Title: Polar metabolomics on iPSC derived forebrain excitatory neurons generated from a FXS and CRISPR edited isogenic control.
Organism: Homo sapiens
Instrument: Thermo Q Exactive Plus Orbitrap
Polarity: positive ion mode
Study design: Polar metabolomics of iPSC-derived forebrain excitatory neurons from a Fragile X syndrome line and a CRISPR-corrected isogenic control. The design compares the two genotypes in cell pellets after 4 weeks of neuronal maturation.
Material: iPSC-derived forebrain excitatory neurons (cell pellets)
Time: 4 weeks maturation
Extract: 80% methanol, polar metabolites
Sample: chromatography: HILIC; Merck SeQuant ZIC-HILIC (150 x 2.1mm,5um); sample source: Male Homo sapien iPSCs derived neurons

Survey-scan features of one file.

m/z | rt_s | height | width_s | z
99.081 | 132 | 2.9e5 | 20 | -
100.076 | 132 | 2.7e5 | 16 | -
109.065 | 132 | 2.4e5 | 23 | -
284.158 | 132 | 2.2e5 | 9 | -
237.148 | 132 | 2.1e5 | 26 | -
179.143 | 132 | 1.2e5 | 21 | -
240.215 | 134 | 4.2e5 | 11 | -
454.292 | 134 | 3.9e5 | 13 | -
235.154 | 134 | 3.7e5 | 10 | -
144.102 | 134 | 3.5e5 | 19 | -
81.618 | 134 | 3.2e5 | 13 | -
218.154 | 134 | 3.0e5 | 9 | -
217.122 | 134 | 2.5e5 | 16 | -
408.187 | 134 | 1.9e5 | 9 | -
84.620 | 134 | 1.6e5 | 13 | -
197.117 | 134 | 1.5e5 | 17 | -
738.447 | 134 | 1.2e5 | 7 | -
205.122 | 134 | 1.2e5 | 13 | -
161.096 | 135 | 4.4e5 | 11 | -
179.107 | 135 | 3.7e5 | 19 | -
525.374 | 135 | 3.1e5 | 10 | -
290.159 | 135 | 3.1e5 | 6 | -
399.358 | 135 | 3.0e5 | 10 | -
630.618 | 135 | 2.5e5 | 26 | -
292.175 | 135 | 2.2e5 | 7 | -
502.498 | 135 | 2.1e5 | 32 | -
174.128 | 135 | 1.3e5 | 178 | -
211.180 | 135 | 1.0e5 | 43 | -
204.138 | 136 | 3.0e5 | 9 | -
494.324 | 136 | 2.3e5 | 9 | -
278.159 | 136 | 2.1e5 | 10 | -
159.117 | 136 | 2.1e5 | 24 | -
564.359 | 136 | 1.9e5 | 9 | -
229.143 | 136 | 1.9e5 | 13 | -
192.102 | 136 | 1.3e5 | 11 | -
360.201 | 136 | 1.3e5 | 7 | -
383.217 | 136 | 1.2e5 | 30 | -
324.201 | 136 | 1.2e5 | 7 | -
628.382 | 136 | 1.1e5 | 10 | -
672.408 | 136 | 1.0e5 | 9 | -
234.149 | 138 | 2.5e5 | 10 | -
220.133 | 138 | 2.2e5 | 17 | -
186.112 | 138 | 2.2e5 | 9 | -
352.233 | 138 | 1.8e5 | 10 | -
268.263 | 138 | 1.3e5 | 9 | -
181.086 | 138 | 9.1e4 | 19 | -
183.102 | 139 | 2.9e5 | 31 | -
230.248 | 139 | 1.4e5 | 10 | -
275.146 | 141 | 4.1e5 | 10 | -
476.306 | 141 | 3.4e5 | 10 | -
180.175 | 141 | 2.6e5 | 7 | -
198.185 | 141 | 2.4e5 | 10 | -
291.120 | 141 | 1.3e5 | 7 | -
266.173 | 141 | 1.3e5 | 7 | -
468.308 | 141 | 1.3e5 | 9 | -
145.101 | 141 | 1.0e5 | 10 | -
274.274 | 141 | 9.9e4 | 10 | -
236.164 | 141 | 5.6e4 | 6 | -
247.094 | 142 | 3.5e5 | 9 | -
208.170 | 142 | 1.7e5 | 10 | -
121.086 | 142 | 1.5e5 | 13 | -
163.148 | 142 | 8.7e4 | 12 | -
191.139 | 142 | 8.4e4 | 6 | -
142.123 | 142 | 7.1e4 | 52 | -
175.152 | 142 | 6.8e4 | 26 | -
137.060 | 142 | 6.0e4 | 10 | -
216.196 | 144 | 4.2e5 | 10 | -
182.058 | 144 | 3.1e5 | 9 | -
206.058 | 144 | 2.4e5 | 9 | -
434.181 | 144 | 2.1e5 | 7 | -
240.232 | 144 | 1.3e5 | 7 | -
182.139 | 145 | 2.6e5 | 9 | -
462.211 | 145 | 1.6e5 | 7 | -
236.128 | 145 | 1.1e5 | 24 | -
221.170 | 146 | 2.4e5 | 12 | -
327.201 | 146 | 2.2e5 | 9 | -
142.086 | 146 | 1.8e5 | 26 | -
212.164 | 148 | 4.4e5 | 7 | -
354.202 | 148 | 4.3e5 | 7 | -
219.057 | 148 | 2.3e5 | 9 | -
266.161 | 148 | 2.3e5 | 7 | -
172.133 | 148 | 1.4e5 | 74 | -
234.134 | 148 | 9.5e4 | 7 | -
254.139 | 148 | 8.0e4 | 16 | -
352.115 | 148 | 6.3e4 | 7 | -
546.525 | 148 | 6.2e4 | 26 | -
158.118 | 149 | 2.5e5 | 10 | -
71.074 | 149 | 2.0e5 | 62 | -
220.097 | 149 | 1.9e5 | 6 | -
163.039 | 149 | 1.7e5 | 7 | -
201.112 | 149 | 1.4e5 | 10 | -
305.157 | 149 | 1.1e5 | 9 | -
212.128 | 149 | 1.1e5 | 26 | -
199.097 | 149 | 1.0e5 | 10 | -
152.107 | 149 | 8.4e4 | 20 | -
216.159 | 149 | 8.3e4 | 12 | -
140.107 | 149 | 8.0e4 | 25 | -
200.128 | 149 | 6.6e4 | 14 | -
280.154 | 151 | 4.3e5 | 6 | -
198.149 | 151 | 3.9e5 | 10 | -
